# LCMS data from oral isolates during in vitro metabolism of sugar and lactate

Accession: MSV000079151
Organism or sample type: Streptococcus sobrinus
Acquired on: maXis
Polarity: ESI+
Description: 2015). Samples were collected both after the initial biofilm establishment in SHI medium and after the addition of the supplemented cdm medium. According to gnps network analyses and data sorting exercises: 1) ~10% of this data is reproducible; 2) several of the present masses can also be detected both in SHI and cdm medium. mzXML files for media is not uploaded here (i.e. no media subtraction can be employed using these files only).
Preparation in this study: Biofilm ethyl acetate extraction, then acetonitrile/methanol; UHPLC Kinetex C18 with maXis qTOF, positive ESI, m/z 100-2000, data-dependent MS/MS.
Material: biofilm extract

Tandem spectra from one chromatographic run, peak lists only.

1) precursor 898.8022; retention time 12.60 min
TALL [over 20%]: 522.598	523.598. MEDIUM [5 to 20%]: 172.113	226.951	309.037	314.851	479.340	519.398	524.609	596.446	641.518	776.568	895.620	895.745.

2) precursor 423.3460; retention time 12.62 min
TALL [over 20%]: 423.343. MEDIUM [5 to 20%]: 151.112	162.946	200.967	270.970	271.229	312.359	339.329	342.184	378.771	385.357	405.322	408.325	421.365.

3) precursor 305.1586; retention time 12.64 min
TALL [over 20%]: 305.156. MEDIUM [5 to 20%]: 167.979	187.088	238.926. SHORT [up to 5%]: 131.085	204.082	245.069	271.255	285.217	287.257	288.165	303.180.

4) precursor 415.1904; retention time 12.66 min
TALL [over 20%]: 415.187. MEDIUM [5 to 20%]: 116.052	172.116. SHORT [up to 5%]: 114.046	117.053	129.146	150.082	150.121	173.118	184.071	228.082	243.075	300.144	381.308.

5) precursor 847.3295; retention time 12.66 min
TALL [over 20%]: 172.115	455.127	457.122. MEDIUM [5 to 20%]: 116.050	128.145	156.137	184.072	286.033	352.105	447.354	448.364	456.127	458.125	471.106.

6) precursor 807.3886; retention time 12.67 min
TALL [over 20%]: 172.114	184.074	415.187	447.355. MEDIUM [5 to 20%]: 116.054	300.145	396.266	416.190	417.185	448.353	803.672. SHORT [up to 5%]: 186.088	532.914	805.570.

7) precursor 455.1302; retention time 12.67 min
TALL [over 20%]: 172.115	259.157	396.171	415.191	416.252	438.348	452.516	453.338	453.518	455.133. MEDIUM [5 to 20%]: 204.085	268.020	326.303	426.323.

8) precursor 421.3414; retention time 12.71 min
TALL [over 20%]: 172.116	382.072	400.085	421.341. MEDIUM [5 to 20%]: 116.053	204.091	242.933	257.188	299.995	310.309	318.005	328.002	383.076	402.083.

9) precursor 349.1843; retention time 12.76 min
TALL [over 20%]: 349.184. MEDIUM [5 to 20%]: 98.986	109.096	175.150	184.074	203.176	233.065	265.274	272.250	306.261	309.210	327.231	333.169	347.292.

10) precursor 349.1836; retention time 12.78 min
TALL [over 20%]: 349.183. MEDIUM [5 to 20%]: 113.134	125.003	184.069	218.169	218.948	264.270	305.246	311.235	327.220	332.135	336.260. SHORT [up to 5%]: 192.181	247.239.

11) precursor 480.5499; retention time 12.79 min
TALL [over 20%]: 480.551. MEDIUM [5 to 20%]: 110.109	169.100	178.969	200.950	217.106	257.175	311.294	381.332	399.128	439.131	459.323	464.524	478.446.

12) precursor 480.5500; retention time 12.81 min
TALL [over 20%]: 478.337	480.550. MEDIUM [5 to 20%]: 119.085	217.188	230.095	283.261	352.854	411.279	435.391	439.119	477.345	477.432	478.440	478.495.

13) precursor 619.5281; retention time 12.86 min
TALL [over 20%]: 289.944	331.951	393.969	413.974	415.969	455.986	477.995	540.006	540.996	558.015	617.504	619.522. MEDIUM [5 to 20%]: 287.949	290.007.

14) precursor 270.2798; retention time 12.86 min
TALL [over 20%]: 270.278. MEDIUM [5 to 20%]: 107.081	111.115	119.082	134.999	135.101	145.101	161.135	163.150	167.067	171.117	182.186	187.148	213.171.

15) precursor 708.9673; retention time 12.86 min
TALL [over 20%]: 184.074	185.076	356.351	705.576	708.962. MEDIUM [5 to 20%]: 177.110	186.078	351.305	356.303	360.347	384.148	686.799	687.137	706.586.

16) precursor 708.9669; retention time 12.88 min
TALL [over 20%]: 184.073	186.076	705.573	708.968. MEDIUM [5 to 20%]: 160.981	174.950	185.075	226.952	265.962	644.004	687.468	688.115	706.270	706.580.

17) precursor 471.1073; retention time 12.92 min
TALL [over 20%]: 172.116	227.075	431.164	432.169	471.104. MEDIUM [5 to 20%]: 116.052	200.951	212.231	228.077	265.970	268.024	312.303	433.162	451.424.

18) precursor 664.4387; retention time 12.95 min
TALL [over 20%]: 252.262	278.937	349.245	352.911	369.285	436.323	438.283	628.909	660.640	661.467	661.600	661.932	662.433	662.646.

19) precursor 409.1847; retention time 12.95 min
TALL [over 20%]: 172.118	204.090. MEDIUM [5 to 20%]: 116.054	173.121	184.075	206.085	264.270. SHORT [up to 5%]: 205.090.

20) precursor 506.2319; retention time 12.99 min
TALL [over 20%]: 506.229. MEDIUM [5 to 20%]: 172.114	214.116	216.925	302.138	334.123	463.328	504.288	504.442. SHORT [up to 5%]: 132.983	139.081	152.140	161.135	211.098.

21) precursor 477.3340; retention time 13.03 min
TALL [over 20%]: 475.317	477.335. MEDIUM [5 to 20%]: 116.055	204.088	256.263	270.024	270.977	284.911	322.253	339.186	443.232	452.324	474.118	475.107.

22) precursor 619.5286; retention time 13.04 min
TALL [over 20%]: 619.525. MEDIUM [5 to 20%]: 323.257	393.967	413.973	477.985	540.006	558.020	581.468	617.301	617.517. SHORT [up to 5%]: 206.004	269.934	415.971	495.997.

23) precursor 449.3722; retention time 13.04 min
TALL [over 20%]: 167.993	449.370. MEDIUM [5 to 20%]: 107.966	136.023	169.988	245.221	259.154	272.236	280.247	297.287	316.003	380.314	447.317	447.384.

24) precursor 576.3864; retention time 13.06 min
TALL [over 20%]: 576.385. MEDIUM [5 to 20%]: 150.126	257.271	537.304	573.455	574.441	574.540. SHORT [up to 5%]: 102.092	256.265	517.380	539.435	565.289	573.381	573.889.

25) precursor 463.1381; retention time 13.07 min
TALL [over 20%]: 172.114	227.084	236.057	259.048	310.306	329.240	359.196	397.234	423.324	461.339	461.406	463.135. MEDIUM [5 to 20%]: 116.056	420.246.

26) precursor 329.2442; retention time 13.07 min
TALL [over 20%]: 286.282	329.241. MEDIUM [5 to 20%]: 120.973	129.133	136.007	137.132	168.185	267.268	285.279	287.085	289.261	297.122	327.235	327.334.

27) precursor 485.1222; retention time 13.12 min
TALL [over 20%]: 116.053	483.367	485.118. MEDIUM [5 to 20%]: 150.127	172.116	186.131	197.232	198.183	216.927	360.241	443.282	481.477	482.477	483.510.

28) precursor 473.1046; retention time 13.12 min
TALL [over 20%]: 116.053	172.115	200.951	270.976	336.933	471.105	471.245	471.330	473.103. MEDIUM [5 to 20%]: 220.078	236.055	342.246	430.281	470.535.

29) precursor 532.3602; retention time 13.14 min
TALL [over 20%]: 532.359. MEDIUM [5 to 20%]: 107.968	118.047	150.128	228.230	246.816	270.976	329.247	336.925	369.310	385.783	489.104	530.436	530.725.

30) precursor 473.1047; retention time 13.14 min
TALL [over 20%]: 116.053	172.115	471.104	473.103. MEDIUM [5 to 20%]: 105.068	128.142	139.113	200.949	218.919	221.924	457.328	470.472	471.244	471.319.

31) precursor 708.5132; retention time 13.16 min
TALL [over 20%]: 439.202	495.265	496.271	551.331	607.393	663.455	664.458	708.512. MEDIUM [5 to 20%]: 184.072	383.140	497.264	552.332	553.324	665.459.

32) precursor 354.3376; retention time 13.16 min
TALL [over 20%]: 354.336. MEDIUM [5 to 20%]: 124.998	135.004	184.075	185.077	197.131	216.920	241.196	265.269	282.284	313.293	328.958	331.326	338.337.

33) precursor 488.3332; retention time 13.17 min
TALL [over 20%]: 488.331. MEDIUM [5 to 20%]: 158.962	172.115. SHORT [up to 5%]: 116.051	150.138	216.924	217.132	226.950	270.990	281.268	337.353	431.333	446.313	450.325.

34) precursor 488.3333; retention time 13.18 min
TALL [over 20%]: 488.330. MEDIUM [5 to 20%]: 246.888	420.879. SHORT [up to 5%]: 151.133	158.962	162.018	201.094	216.930	280.894	336.921	445.262	465.363	486.315	486.510.

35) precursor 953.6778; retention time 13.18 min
TALL [over 20%]: 953.676. MEDIUM [5 to 20%]: 158.962	215.111	226.953	238.846	288.149	292.870	411.186	514.407	652.597	685.437	726.567	818.750	951.642.

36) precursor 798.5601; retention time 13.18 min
TALL [over 20%]: 136.112. MEDIUM [5 to 20%]: 137.115	150.127	184.073. SHORT [up to 5%]: 138.114	190.136	466.316.

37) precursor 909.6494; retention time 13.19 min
TALL [over 20%]: 909.649. MEDIUM [5 to 20%]: 243.945	245.101	246.111	522.597. SHORT [up to 5%]: 172.113	227.953	318.009	336.918	339.300	495.322	650.885	836.660	837.714.

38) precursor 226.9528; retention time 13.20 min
TALL [over 20%]: 98.940	99.966	138.094	142.151	158.967	167.093	167.183	184.095	184.205	186.982	197.106	209.111	210.122.

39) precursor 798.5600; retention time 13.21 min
TALL [over 20%]: 136.112	137.114. MEDIUM [5 to 20%]: 184.072. SHORT [up to 5%]: 121.087	185.079.

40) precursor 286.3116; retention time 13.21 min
TALL [over 20%]: 284.296	286.309. MEDIUM [5 to 20%]: 113.096	135.075	149.130	163.150	164.918	175.145	206.984	244.110	268.307	284.133. SHORT [up to 5%]: 282.718.

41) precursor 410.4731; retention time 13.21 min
TALL [over 20%]: 410.472. MEDIUM [5 to 20%]: 86.092	157.103	184.071	184.885	216.927	239.185	264.265	268.307	286.260	299.294	391.322	399.351	408.363.

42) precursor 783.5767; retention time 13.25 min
TALL [over 20%]: 393.297	394.300	413.265	414.270. MEDIUM [5 to 20%]: 184.073	301.139. SHORT [up to 5%]: 122.096	146.982	281.171	302.139	415.273.

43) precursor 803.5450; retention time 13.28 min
TALL [over 20%]: 136.113	137.113	184.073	185.082	413.263	414.266	467.245. MEDIUM [5 to 20%]: 150.126	200.951	301.142	463.360	466.542	475.385	801.592.

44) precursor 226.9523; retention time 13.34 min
TALL [over 20%]: 90.973	111.118	130.062	142.158	143.991	158.967	168.196	170.085	184.205	184.988	186.115	198.113	209.114	225.143.

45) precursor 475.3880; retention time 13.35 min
TALL [over 20%]: 150.126	172.115	473.101	475.384. MEDIUM [5 to 20%]: 107.966	128.142	137.132	184.887	233.148	264.274	409.324	472.112	472.253	473.243.

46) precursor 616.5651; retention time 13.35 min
TALL [over 20%]: 150.128	614.485	616.562. MEDIUM [5 to 20%]: 95.088	153.068	231.098	333.057	412.862	431.281	439.879	555.439	558.146	614.409	614.632.

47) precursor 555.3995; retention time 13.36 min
TALL [over 20%]: 555.397. MEDIUM [5 to 20%]: 129.986	150.127	165.167	180.131	294.938	312.303	383.285	385.287	508.538	509.557	511.385	515.446	552.544.

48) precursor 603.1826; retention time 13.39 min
TALL [over 20%]: 601.464	603.183. MEDIUM [5 to 20%]: 150.126	156.137	172.113	336.925	415.065. SHORT [up to 5%]: 135.000	210.099	265.962	352.006	417.059	447.044	568.361.

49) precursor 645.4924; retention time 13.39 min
TALL [over 20%]: 150.128	645.488. MEDIUM [5 to 20%]: 162.130	173.074	173.125	200.947	226.954	340.353	341.206	341.364	428.277	603.179	604.188	643.444.

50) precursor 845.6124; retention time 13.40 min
TALL [over 20%]: 150.128	261.131	785.594	845.611. MEDIUM [5 to 20%]: 146.980	151.135	207.102	233.083	247.173	494.568	733.492	841.719	842.643	843.697.

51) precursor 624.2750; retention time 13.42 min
TALL [over 20%]: 622.027. MEDIUM [5 to 20%]: 150.127	352.940	373.954	393.967	475.989	477.992	540.001	624.280. SHORT [up to 5%]: 136.116	173.079	332.953	415.964	457.975.

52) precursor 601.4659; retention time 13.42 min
TALL [over 20%]: 601.465. MEDIUM [5 to 20%]: 150.128	151.134	173.076	174.111	200.955	376.737	395.105	397.115	465.060	555.470	599.392	599.483	599.538.

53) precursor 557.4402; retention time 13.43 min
TALL [over 20%]: 557.437. MEDIUM [5 to 20%]: 555.395. SHORT [up to 5%]: 150.126	164.143	200.956	254.285	255.216	256.260	383.278	422.882	521.277	554.380	554.472	555.472.

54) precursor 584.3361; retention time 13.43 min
TALL [over 20%]: 150.128	284.293	455.181	584.334. MEDIUM [5 to 20%]: 135.005	156.137	158.959	243.941	285.296	374.230	530.395	581.429	582.393	582.596.

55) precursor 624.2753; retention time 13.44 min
TALL [over 20%]: 622.029. MEDIUM [5 to 20%]: 150.126	226.958	287.949	331.953	351.960	393.968	413.977	476.001	477.986	540.007	558.016	559.019	622.617.

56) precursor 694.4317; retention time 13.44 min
TALL [over 20%]: 424.140	425.143	694.434. MEDIUM [5 to 20%]: 150.129	172.115	226.951	368.075	389.196	396.143	426.136	690.546	691.791	692.564	692.651.

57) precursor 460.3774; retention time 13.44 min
TALL [over 20%]: 419.400	460.373. MEDIUM [5 to 20%]: 182.896	184.888	256.018	296.297	330.281	341.312	371.252	416.352	417.315	418.403	441.324	457.297.

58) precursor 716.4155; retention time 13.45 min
TALL [over 20%]: 150.127	244.978	577.561	714.542	716.412. MEDIUM [5 to 20%]: 120.079	123.097	184.075	217.109	256.265	578.561	579.014	597.462	647.576.

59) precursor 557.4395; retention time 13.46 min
TALL [over 20%]: 150.126	554.468	555.397	557.439. MEDIUM [5 to 20%]: 226.955	309.286	311.295	318.133	352.898	422.854	454.048	513.455	554.975	555.297.

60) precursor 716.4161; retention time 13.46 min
TALL [over 20%]: 716.413. MEDIUM [5 to 20%]: 125.001	150.128	153.130	217.105	226.948	256.264	479.292	519.153	577.550	578.561	582.876	658.181	714.539.
